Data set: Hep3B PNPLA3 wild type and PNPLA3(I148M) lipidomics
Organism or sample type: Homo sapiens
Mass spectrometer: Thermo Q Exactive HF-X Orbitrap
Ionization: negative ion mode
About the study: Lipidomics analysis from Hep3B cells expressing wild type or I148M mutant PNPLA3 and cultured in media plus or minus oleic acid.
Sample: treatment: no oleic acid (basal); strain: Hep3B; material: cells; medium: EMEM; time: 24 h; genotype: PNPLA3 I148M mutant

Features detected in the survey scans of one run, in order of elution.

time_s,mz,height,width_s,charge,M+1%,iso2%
856,1196.7882,1.4e5,6,1,74,-
856,897.6325,1.3e5,14,1,61,-
856,934.6543,9.9e4,16,1,70,-
856,826.6400,9.3e4,9,1,56,-
856,1367.8393,9.0e4,8,1,84,-
856,847.6067,7.3e4,8,-,-,-
856,590.5516,6.8e4,5,-,-,-
856,769.6247,6.1e4,8,-,-,-
856,896.6388,3.9e4,10,-,-,-
856,218.8776,3.6e4,29,-,-,-
856,991.6589,3.6e4,4,-,-,-
858,688.9586,3.9e4,12,-,-,-
858,294.9821,3.7e4,38,-,-,-
858,906.6232,1.3e5,12,-,-,-
858,956.5606,8.3e4,7,1,72,-
858,950.5427,6.2e4,4,-,-,-
858,933.5868,4.8e4,9,-,-,-
859,939.6039,9.0e4,10,1,59,-
860,965.6427,2.0e5,8,1,76,26
860,917.6147,1.0e5,5,-,-,-
860,1037.5740,7.5e4,10,-,-,-
860,866.6299,6.8e4,12,-,-,-
860,1608.1922,6.0e4,4,-,-,-
860,886.5582,5.1e4,6,-,-,-
860,754.6197,4.4e4,6,-,-,-
860,976.6256,4.0e4,6,-,-,-
860,297.2433,3.9e4,15,-,-,-
861,786.5276,1.1e5,9,-,-,-
861,916.6108,4.7e4,5,-,-,-
861,239.1286,4.3e4,17,-,-,-
862,1185.7354,8.8e4,9,-,-,-
862,1062.5852,5.2e4,6,-,-,-
862,1031.5553,4.0e4,8,-,-,-
863,994.5974,1.0e5,21,1,64,-
863,907.6268,8.9e4,9,-,-,-
863,302.8282,4.4e4,7,-,-,-
864,923.6467,2.8e5,12,1,65,-
864,795.6357,2.0e5,28,1,53,-
864,942.5663,1.7e5,12,1,57,-
864,906.5458,1.1e5,8,1,51,-
864,936.5511,1.0e5,14,1,57,-
864,1594.1994,1.0e5,7,-,-,-
864,888.6237,9.6e4,8,1,42,-
864,688.5886,7.5e4,6,-,-,-
864,248.9527,6.2e4,3,-,-,-
864,862.6362,5.4e4,10,-,-,-
864,1585.1930,4.0e4,5,-,-,-
864,211.0972,4.0e4,48,-,-,-
864,1138.7465,1.5e5,13,1,64,-
864,214.5073,1.2e5,8,-,-,-
864,832.6816,1.1e5,4,-,-,-
864,1186.7395,5.2e4,11,-,-,-
865,743.6045,1.8e5,15,-,-,-
865,910.6449,1.4e5,12,-,-,-
865,206.9722,1.0e5,267,-,-,-
865,771.6163,6.5e4,7,-,-,-
865,482.3353,6.4e4,18,-,-,-
865,797.5677,5.8e4,12,-,-,-
865,313.2385,3.9e4,13,-,-,-
866,861.6322,2.6e5,15,-,-,-
866,1506.1466,2.6e5,8,1,60,41
866,1558.1794,1.7e5,12,1,90,57
866,799.6087,1.6e5,14,-,-,-
866,1516.1304,1.1e5,4,-,-,-
866,1170.7734,1.1e5,4,-,-,-
866,1647.2371,1.0e5,12,-,-,-
866,1595.2010,1.0e5,15,-,-,-
866,710.6502,1.0e5,30,-,-,-
866,829.5259,9.7e4,10,-,-,-
866,294.1793,7.9e4,19,-,-,-
867,744.6182,3.0e5,9,-,-,-
867,858.5446,2.4e5,10,1,62,-
867,750.5106,1.4e5,8,-,-,-
867,744.6567,1.4e5,6,-,-,-
867,942.5007,1.3e5,12,1,76,-
867,481.3320,1.2e5,13,-,-,-
867,839.6529,9.2e4,14,-,-,-
867,832.1760,8.9e4,6,-,-,-
867,1556.2155,8.6e4,7,-,-,-
867,739.6611,7.7e4,7,-,-,-
867,810.6020,6.7e4,12,-,-,-
867,208.1571,5.6e4,21,-,-,-
868,214.5028,1.8e5,6,-,-,-
868,744.9300,1.8e5,9,1,42,-
868,796.5674,1.5e5,9,-,-,-
868,948.5175,1.3e5,12,-,-,-
868,746.5212,8.5e4,7,-,-,-
868,751.5280,7.5e4,6,-,-,-
868,1646.2332,6.4e4,19,-,-,-
868,1688.2048,6.0e4,16,-,-,-
868,1668.1380,5.2e4,7,-,-,-
869,832.5152,2.2e5,20,-,-,-
869,852.6574,2.1e5,8,1,53,-
869,1620.2143,1.9e5,15,-,-,-
869,828.5170,1.6e5,11,-,-,-
869,1512.0979,1.5e5,5,1,85,-
869,832.5333,1.4e5,21,-,-,-
869,1622.2217,9.4e4,20,-,-,-
869,832.1519,8.5e4,10,-,-,-
869,302.8324,7.4e4,10,-,-,-
